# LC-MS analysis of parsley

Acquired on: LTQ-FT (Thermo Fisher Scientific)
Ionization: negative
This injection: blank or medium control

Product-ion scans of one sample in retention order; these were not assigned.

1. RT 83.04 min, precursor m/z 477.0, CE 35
393.1 999
413.0 530
432.8 75
458.9 87

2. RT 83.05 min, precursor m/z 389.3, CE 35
185.2 33
335.4 36
343.3 119
353.4 40
371.3 999
372.4 167
373.4 78

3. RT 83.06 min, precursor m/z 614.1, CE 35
393.2 999
411.9 408
419.5 486
453.3 855
520.9 656
567.3 600
568.2 975
581.2 907
592.3 722
595.9 829

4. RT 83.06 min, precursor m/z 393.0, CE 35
192.8 33
243.0 999
312.4 55
323.9 250
343.1 115
346.1 385
349.1 100
357.5 40
375.0 185
376.4 33

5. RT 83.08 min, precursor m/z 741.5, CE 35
277.3 84
483.3 88
487.4 56
505.4 999
604.8 37
647.3 31
669.6 34
697.8 68
723.2 56

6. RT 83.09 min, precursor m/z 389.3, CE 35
173.1 34
343.4 63
371.3 999
372.4 143
373.5 126

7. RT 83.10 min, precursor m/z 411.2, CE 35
289.3 204
339.3 999
357.4 641
365.1 221
367.3 261
390.6 223
392.6 464
393.2 678
395.2 465
396.2 234

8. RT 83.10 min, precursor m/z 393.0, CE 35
243.1 999
324.0 194
329.4 59
343.3 71
345.3 114
346.3 464
347.4 104
349.0 120
374.8 160
376.0 90

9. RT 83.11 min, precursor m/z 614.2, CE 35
317.6 203
431.0 178
524.6 164
567.3 319
568.2 999
570.2 188
572.8 351
578.0 548
594.6 176
595.8 197

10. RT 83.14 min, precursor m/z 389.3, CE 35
173.0 37
185.1 30
191.1 34
343.2 94
353.3 34
371.3 999
372.4 116
373.4 136

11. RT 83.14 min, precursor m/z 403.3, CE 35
341.3 510
359.3 999
361.5 47
387.3 654
388.5 39

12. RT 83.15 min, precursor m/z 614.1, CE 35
344.9 345
363.2 521
451.9 999
517.9 400
551.9 953
558.5 630
560.1 296
568.3 659
584.7 443
596.1 385
